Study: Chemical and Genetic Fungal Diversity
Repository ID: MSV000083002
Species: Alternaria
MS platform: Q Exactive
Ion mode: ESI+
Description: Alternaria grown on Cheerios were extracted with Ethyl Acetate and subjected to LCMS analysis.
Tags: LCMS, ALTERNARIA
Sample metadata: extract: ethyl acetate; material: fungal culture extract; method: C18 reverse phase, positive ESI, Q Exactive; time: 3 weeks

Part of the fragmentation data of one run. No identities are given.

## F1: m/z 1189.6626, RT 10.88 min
DOMINANT, > 60 %: 760.371. MAJOR, 25–60 %: 671.313. MINOR, 5–25 %: 518.208,529.199,545.193,570.225,689.322,712.336,742.361,761.374. TRACE, ≤ 5 %: 416.137,433.212,444.134,483.206,484.214,501.211,542.206,672.319,690.324,699.336,743.366,759.374.

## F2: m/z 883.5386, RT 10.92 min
DOMINANT, > 60 %: 472.263,883.538. MAJOR, 25–60 %: 811.481. MINOR, 5–25 %: 400.205,402.221,418.216,419.173,433.191,454.253,473.267,526.311,579.299,593.315,739.423,740.427,812.484. TRACE, ≤ 5 %: 416.198,447.206,455.256,522.229,580.303,594.320,607.331,649.340,651.358,793.471,813.507,865.529.

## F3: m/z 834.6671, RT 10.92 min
DOMINANT, > 60 %: 227.200,309.278. MINOR, 5–25 %: 228.203,310.282. TRACE, ≤ 5 %: 67.054,69.070,74.096,81.070,83.085,95.086,109.101.

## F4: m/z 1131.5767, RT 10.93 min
DOMINANT, > 60 %: 912.492. MAJOR, 25–60 %: 412.156,484.213,502.224,841.440,1131.579. MINOR, 5–25 %: 410.141,412.281,428.151,430.167,440.186,465.131,483.207,485.219,501.216,525.239,607.244,609.287,697.312,769.383,797.416,823.432,842.445,869.473,894.483,913.494,934.472. TRACE, ≤ 5 %: 453.182.

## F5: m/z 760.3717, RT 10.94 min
DOMINANT, > 60 %: 184.073,760.371. MAJOR, 25–60 %: 529.198,671.313,689.323. MINOR, 5–25 %: 86.096,214.107,236.149,334.111,410.141,416.139,433.215,444.133,480.370,498.378,518.209,545.194,570.224,672.317,690.324,712.340,742.364. TRACE, ≤ 5 %: 125.000,185.076,417.076,513.170,530.202,546.201.

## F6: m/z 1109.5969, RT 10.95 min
DOMINANT, > 60 %: 465.131,501.216,609.259,680.309,894.480,912.492. MAJOR, 25–60 %: 412.156,430.167,483.206,484.213,637.291. MINOR, 5–25 %: 438.142,440.188,448.126,453.185,485.221,502.222,525.240,596.252,607.245,610.261,662.299,681.311,823.432,841.441,868.466,895.484,913.496.

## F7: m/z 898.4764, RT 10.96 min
DOMINANT, > 60 %: 398.140,412.158,470.198,484.214,827.426,898.476. MAJOR, 25–60 %: 487.201,488.208,501.217,502.224,511.224,525.240,683.296,828.430,855.457. MINOR, 5–25 %: 396.124,410.141,412.282,416.151,430.171,440.188,451.115,471.204,485.221,593.228,595.283,755.368,809.414.

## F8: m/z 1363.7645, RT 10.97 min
DOMINANT, > 60 %: 1363.766. MINOR, 5–25 %: 412.156,484.213,501.217,502.224,525.240,697.312,769.384,841.441,869.473,912.492,935.482. TRACE, ≤ 5 %: 236.089,380.219,410.140,412.282,430.166,453.183,465.131,483.206,485.220,607.244,679.301,797.417,823.431,842.443,913.497,934.471.

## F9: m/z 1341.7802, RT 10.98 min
DOMINANT, > 60 %: 912.491. MAJOR, 25–60 %: 484.213,841.441,913.495. MINOR, 5–25 %: 410.140,412.156,430.167,483.207,485.218,501.217,502.224,525.241,607.244,697.311,769.384,823.430,842.444,869.475,894.481. TRACE, ≤ 5 %: 412.283,413.159,440.189,453.183,465.133,609.302,679.302,895.482,911.496.

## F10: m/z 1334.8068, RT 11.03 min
DOMINANT, > 60 %: 1334.810. MAJOR, 25–60 %: 472.263,811.481,883.538. MINOR, 5–25 %: 400.205,418.215,454.252,579.299,593.316,739.424,740.426,793.470,812.483,884.542. TRACE, ≤ 5 %: 419.172,433.189,473.267,484.215,522.231,526.310,607.331,649.342,651.358,741.438,767.458,813.502,865.529,901.550.

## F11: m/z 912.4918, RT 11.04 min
DOMINANT, > 60 %: 412.156,484.213,502.224,912.492. MAJOR, 25–60 %: 430.167,501.217,525.240,841.441. MINOR, 5–25 %: 270.042,288.052,408.125,410.140,412.281,413.160,428.151,440.188,465.131,482.200,483.206,485.218,503.229,607.244,609.298,679.302,697.312,769.384,842.445,869.473.

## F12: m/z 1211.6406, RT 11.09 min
DOMINANT, > 60 %: 1211.643. MAJOR, 25–60 %: 760.370,935.482. MINOR, 5–25 %: 236.089,380.219,434.266,524.204,529.198,671.312,689.323,712.339,761.375,800.362,917.471,936.484. TRACE, ≤ 5 %: 433.216,452.279,484.214,507.202,545.193,570.230,672.318,690.326,699.347,782.352,863.427,864.431,934.481.

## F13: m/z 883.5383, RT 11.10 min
DOMINANT, > 60 %: 472.263,883.537. MAJOR, 25–60 %: 811.481. MINOR, 5–25 %: 400.205,418.216,454.252,473.267,526.310,579.299,593.315,739.423,740.425,812.484. TRACE, ≤ 5 %: 258.091,402.221,416.198,419.173,433.190,447.206,455.255,522.229,580.303,607.331,649.341,651.357,793.471,813.506,865.528.

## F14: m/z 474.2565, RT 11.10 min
DOMINANT, > 60 %: 474.258. MINOR, 5–25 %: 62.982,69.962,229.068,273.058,456.251. TRACE, ≤ 5 %: 77.969,173.006,190.083,213.131,214.108,241.069,403.206,413.829,430.294,434.265.

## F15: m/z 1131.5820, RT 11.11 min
DOMINANT, > 60 %: 912.492. MAJOR, 25–60 %: 412.156,484.213,502.223,525.240,841.441,913.495,1131.574. MINOR, 5–25 %: 410.139,412.282,413.160,430.167,440.188,453.181,465.131,483.206,485.219,501.216,607.244,609.270,680.311,697.312,769.383,797.415,823.429,842.447,869.471,894.474.

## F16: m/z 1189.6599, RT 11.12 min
DOMINANT, > 60 %: 760.371. MINOR, 5–25 %: 518.208,529.198,545.194,671.313,689.322,712.336,742.361,761.373. TRACE, ≤ 5 %: 416.140,433.215,444.135,483.204,484.213,501.212,513.168,542.209,570.225,672.314,690.323,699.338,717.353,743.368,759.379,894.473,912.486,1133.680.

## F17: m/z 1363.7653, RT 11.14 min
DOMINANT, > 60 %: 1363.766. MAJOR, 25–60 %: 412.156,484.213,502.224,841.441. MINOR, 5–25 %: 236.089,380.219,410.139,412.281,430.167,453.183,465.131,483.207,485.219,501.216,525.240,607.244,679.301,697.312,769.384,797.416,823.431,842.445,869.473,912.492,913.495,935.482. TRACE, ≤ 5 %: 609.298.

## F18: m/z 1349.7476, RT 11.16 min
DOMINANT, > 60 %: 1349.750. MINOR, 5–25 %: 398.140,412.157,430.167,470.197,484.213,488.209,501.217,502.224,525.240,683.296,697.311,755.368,769.383,827.427,841.440,855.457,898.474,912.492,921.464. TRACE, ≤ 5 %: 163.024,236.089,380.218,483.209,511.225,686.439,869.473,935.484.

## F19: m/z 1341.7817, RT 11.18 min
DOMINANT, > 60 %: 912.492. MAJOR, 25–60 %: 412.156,484.213,495.265,663.452,841.441,913.494. MINOR, 5–25 %: 410.140,430.166,439.202,440.188,465.133,483.207,485.220,501.216,502.224,525.240,551.328,607.243,607.389,697.311,769.385,823.428,842.443,869.471,894.479. TRACE, ≤ 5 %: 453.183,609.296.

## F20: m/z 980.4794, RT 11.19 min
DOMINANT, > 60 %: 912.492. MAJOR, 25–60 %: 412.156,484.213,502.225,525.240,841.441,913.494. MINOR, 5–25 %: 306.278,307.281,308.295,410.141,412.281,430.167,440.185,453.183,465.132,483.204,485.217,501.217,607.245,609.296,697.311,769.384,823.428,842.442,869.471,894.478,980.475.

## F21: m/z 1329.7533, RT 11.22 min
DOMINANT, > 60 %: 440.206,495.265,496.268,497.271. MAJOR, 25–60 %: 383.140,384.143,439.202,441.209,552.331,553.334,608.393,609.394,664.455,665.458,912.491. MINOR, 5–25 %: 327.077,385.145,412.156,484.212,498.274,551.328,554.337,607.390,610.398,663.452,666.461,841.441,913.493.

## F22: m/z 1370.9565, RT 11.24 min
DOMINANT, > 60 %: 495.265,663.452. MAJOR, 25–60 %: 439.202,496.268,551.327,607.389,664.455. MINOR, 5–25 %: 383.139,440.206,497.271,552.331,608.393,665.458,708.509. TRACE, ≤ 5 %: 327.077,384.143,553.333,609.396,709.511.

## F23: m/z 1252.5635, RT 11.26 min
DOMINANT, > 60 %: 732.204,750.215,822.273,823.276. MAJOR, 25–60 %: 733.208,751.217,768.226,769.229,786.251,787.254,791.241,804.261,805.264,885.486,886.487. MINOR, 5–25 %: 214.107,394.273,412.284,474.211,492.221,604.108,792.244,824.277,840.282,845.289,903.494,904.499,1252.559.

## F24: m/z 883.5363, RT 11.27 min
DOMINANT, > 60 %: 472.263,883.538. MAJOR, 25–60 %: 811.480. MINOR, 5–25 %: 400.203,402.221,418.216,419.175,454.252,473.265,522.229,526.309,579.298,593.318,649.341,739.422,812.484. TRACE, ≤ 5 %: 258.092,376.119,420.234,428.238,433.189,455.253,580.302,607.337,651.353,740.429,793.467,865.528.

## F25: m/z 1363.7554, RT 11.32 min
DOMINANT, > 60 %: 1363.765. MAJOR, 25–60 %: 412.156,484.213. MINOR, 5–25 %: 236.089,380.219,410.141,412.281,413.160,430.167,440.189,453.182,465.130,483.206,485.219,501.217,502.224,525.240,607.244,697.312,701.407,769.383,841.441,869.472,912.492,935.478. TRACE, ≤ 5 %: 163.024,609.295,823.431.

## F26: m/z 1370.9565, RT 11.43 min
DOMINANT, > 60 %: 495.265,663.451. MAJOR, 25–60 %: 439.202,551.327,607.389. MINOR, 5–25 %: 383.140,440.205,496.268,552.330,608.392,664.455,708.508. TRACE, ≤ 5 %: 665.455,709.507,942.460.

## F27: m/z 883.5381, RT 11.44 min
DOMINANT, > 60 %: 472.263,883.538. MAJOR, 25–60 %: 811.481. MINOR, 5–25 %: 400.205,402.221,418.216,454.252,473.267,526.311,579.299,593.316,651.357,739.424,740.426,812.485,865.526. TRACE, ≤ 5 %: 258.091,419.174,433.190,447.205,455.257,522.228,580.302,607.332,649.340,741.438,793.469,813.500.

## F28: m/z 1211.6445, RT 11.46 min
DOMINANT, > 60 %: 1211.643. MAJOR, 25–60 %: 760.370,935.481. MINOR, 5–25 %: 236.089,380.219,434.266,524.205,529.199,545.195,671.313,689.322,712.338,761.370,800.366,936.482. TRACE, ≤ 5 %: 381.223,433.214,450.260,452.277,507.207,570.224,672.318,782.356,793.356,863.423,864.435,917.476,934.477.

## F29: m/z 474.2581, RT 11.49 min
DOMINANT, > 60 %: 474.258. MAJOR, 25–60 %: 229.068. MINOR, 5–25 %: 62.982,241.067,273.058,456.250. TRACE, ≤ 5 %: 83.086,173.005,190.083,197.932,214.104,403.206,404.215,430.232,430.291,434.265.

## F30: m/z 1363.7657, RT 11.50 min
DOMINANT, > 60 %: 1363.765. MAJOR, 25–60 %: 484.213. MINOR, 5–25 %: 412.156,430.166,465.131,501.216,502.224,525.240,697.312,769.384,841.441,869.473,912.491,935.480. TRACE, ≤ 5 %: 236.089,380.219,410.140,440.187,453.182,483.206,485.219,607.243,609.298,679.300,797.415,823.430,842.444,913.494.

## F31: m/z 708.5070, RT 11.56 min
DOMINANT, > 60 %: 495.265. MAJOR, 25–60 %: 439.202,496.268,551.328,607.389,663.452. MINOR, 5–25 %: 57.070,327.076,383.140,384.143,440.205,497.272,552.332,608.393,664.456. TRACE, ≤ 5 %: 441.209,553.335,609.395,665.459.

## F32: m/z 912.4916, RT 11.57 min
DOMINANT, > 60 %: 412.156,484.213,502.224,912.492. MAJOR, 25–60 %: 430.167,501.216,841.441. MINOR, 5–25 %: 270.042,288.052,408.125,410.140,412.280,413.160,428.149,440.187,465.131,483.206,485.218,503.228,525.240,596.253,607.244,609.297,679.301,697.311,769.383,842.445,869.474.

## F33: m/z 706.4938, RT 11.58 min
DOMINANT, > 60 %: 495.265. MAJOR, 25–60 %: 439.202,551.328,607.389,663.451. MINOR, 5–25 %: 57.070,383.140,440.206,496.269,552.332,608.393,664.455. TRACE, ≤ 5 %: 81.070,95.085,109.101,123.116,161.133,327.076,384.143.

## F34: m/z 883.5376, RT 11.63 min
DOMINANT, > 60 %: 472.263,883.538. MAJOR, 25–60 %: 811.481. MINOR, 5–25 %: 400.205,402.220,418.216,433.191,454.252,473.267,526.311,579.299,580.303,593.316,651.358,739.423,740.426,812.484,865.527. TRACE, ≤ 5 %: 258.091,416.197,419.174,447.205,455.255,522.229,523.237,607.331,649.340,793.471.

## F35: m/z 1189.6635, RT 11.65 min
DOMINANT, > 60 %: 760.370. MINOR, 5–25 %: 529.197,545.191,671.311,689.322,742.360,761.374. TRACE, ≤ 5 %: 416.140,501.214,513.167,518.206,672.316,690.324,712.338,743.363,759.378,894.474,912.493.

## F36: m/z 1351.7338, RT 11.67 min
DOMINANT, > 60 %: 1351.733. MINOR, 5–25 %: 236.089,380.218,412.157,484.213,485.218,502.225,525.240,923.446,935.482. TRACE, ≤ 5 %: 163.023,410.141,413.160,430.168,434.267,440.191,465.132,501.218,503.231,524.207,526.245,697.310,769.391,829.415,841.438,905.427,912.489,936.490.

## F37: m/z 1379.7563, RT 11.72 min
DOMINANT, > 60 %: 1379.758. MINOR, 5–25 %: 410.140,412.156,430.167,465.130,484.213,501.217,502.224,525.241,697.311,769.384,841.440,912.492,928.486,951.473. TRACE, ≤ 5 %: 236.089,412.282,428.151,440.188,453.183,482.198,483.206,485.219,767.368,839.424,869.472,913.492,950.465.

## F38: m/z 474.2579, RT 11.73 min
DOMINANT, > 60 %: 474.258. MINOR, 5–25 %: 229.068,273.057,430.234,456.247. TRACE, ≤ 5 %: 55.075,62.982,77.969,143.813,173.005,190.084,214.082,214.106,240.783,241.069,403.207,404.216,434.265.

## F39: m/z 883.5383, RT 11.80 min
DOMINANT, > 60 %: 472.263,883.539. MAJOR, 25–60 %: 811.481. MINOR, 5–25 %: 400.206,402.221,418.216,454.253,473.267,526.310,579.300,593.316,651.356,739.423,740.427,812.485,865.526. TRACE, ≤ 5 %: 416.197,419.175,420.231,433.191,447.205,455.256,522.229,580.303,607.331,649.342,793.473,813.497.

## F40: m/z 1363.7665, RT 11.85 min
DOMINANT, > 60 %: 1363.766. MAJOR, 25–60 %: 412.156,484.213,502.224. MINOR, 5–25 %: 236.089,380.219,410.140,412.281,430.167,440.188,453.183,465.131,483.207,485.219,501.216,525.240,607.244,609.298,679.301,697.312,769.384,797.416,823.432,841.441,869.473,912.492,935.482. TRACE, ≤ 5 %: 428.151.

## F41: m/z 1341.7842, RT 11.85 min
DOMINANT, > 60 %: 912.492. MAJOR, 25–60 %: 841.441,913.494. MINOR, 5–25 %: 412.156,430.167,484.213,501.216,502.223,525.240,697.312,769.384,823.432,842.444,869.473,894.481. TRACE, ≤ 5 %: 410.140,412.281,440.188,453.183,465.131,483.207,485.220,607.243,609.298,679.301,797.415,895.482,911.499.

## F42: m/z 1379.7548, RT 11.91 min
DOMINANT, > 60 %: 1379.752. MINOR, 5–25 %: 412.156,484.214,501.216,502.224,525.241,697.308,841.439,842.445,912.492,913.490,950.465,951.462. TRACE, ≤ 5 %: 236.089,380.220,410.138,412.285,413.161,428.152,430.169,465.132,482.207,483.211,485.220,769.388,869.476,935.475,952.479.

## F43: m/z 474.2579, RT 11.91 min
DOMINANT, > 60 %: 474.258. MINOR, 5–25 %: 62.982,229.068,273.058,456.249. TRACE, ≤ 5 %: 73.971,77.969,145.866,171.997,173.005,190.084,191.162,214.081,214.107,241.068,268.128,294.172,315.748,403.208,404.215,430.237,430.291,434.266,457.249.

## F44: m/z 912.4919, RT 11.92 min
DOMINANT, > 60 %: 412.156,484.213,502.224,841.441,912.492. MAJOR, 25–60 %: 430.167,501.216,842.445,869.474. MINOR, 5–25 %: 270.042,408.124,410.140,412.281,413.161,440.188,465.131,483.205,485.219,503.228,525.240,596.254,607.245,609.298,679.302,697.312,769.384,870.473,894.482.

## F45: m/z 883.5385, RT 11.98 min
DOMINANT, > 60 %: 472.263,883.538. MAJOR, 25–60 %: 811.481. MINOR, 5–25 %: 400.205,402.221,418.216,419.174,454.252,473.267,526.310,579.299,593.315,651.358,739.424,740.427,812.484. TRACE, ≤ 5 %: 416.197,433.191,447.206,455.255,474.279,522.230,580.304,607.331,649.340,793.471,813.498,865.527.

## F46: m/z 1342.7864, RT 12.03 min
DOMINANT, > 60 %: 912.492,913.495. MAJOR, 25–60 %: 412.156,484.213,502.223,525.240,841.441,842.444. MINOR, 5–25 %: 410.140,413.159,430.167,440.188,465.131,483.205,485.218,501.216,503.227,526.243,697.311,698.315,769.384,770.387,823.432,869.473,870.476,894.481,895.484,914.497.

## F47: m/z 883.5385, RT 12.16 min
DOMINANT, > 60 %: 472.263,883.538. MAJOR, 25–60 %: 579.299,811.481. MINOR, 5–25 %: 400.205,402.222,418.216,419.175,454.252,473.267,526.312,593.315,739.424,740.427,812.484. TRACE, ≤ 5 %: 416.197,433.190,447.205,455.255,522.228,580.307,607.332,649.341,651.356,721.400,793.470,813.496,865.528.

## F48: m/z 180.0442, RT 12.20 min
DOMINANT, > 60 %: 56.965,116.972,139.988. MAJOR, 25–60 %: 97.991. MINOR, 5–25 %: 98.961,111.968,113.964,116.002,129.979,131.974,139.018,148.962,157.057. TRACE, ≤ 5 %: 57.070,57.935,70.942,72.937,84.960,120.044,121.065,134.012,139.965,148.052,152.995,154.990,155.974,157.974,171.978.

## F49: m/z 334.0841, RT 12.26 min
DOMINANT, > 60 %: 288.052,293.058. MAJOR, 25–60 %: 270.042,334.084. MINOR, 5–25 %: 158.974,252.030,294.061,311.068. TRACE, ≤ 5 %: 176.984,271.044,287.057,289.056,312.072.

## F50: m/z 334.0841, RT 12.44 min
DOMINANT, > 60 %: 270.042,288.052,293.058. MAJOR, 25–60 %: 311.068,334.084. MINOR, 5–25 %: 158.974,252.030,289.055,294.061. TRACE, ≤ 5 %: 176.984,271.045,312.072.

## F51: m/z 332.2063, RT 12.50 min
DOMINANT, > 60 %: 268.868,286.061,286.880,291.067. MAJOR, 25–60 %: 113.059,228.874,246.884,253.881,264.872,267.874,268.048,285.883,308.897. MINOR, 5–25 %: 149.060,218.869,219.875,236.877,266.873,276.899,281.875,282.883,284.883,287.056,291.885,292.063,309.077,309.867,309.898.
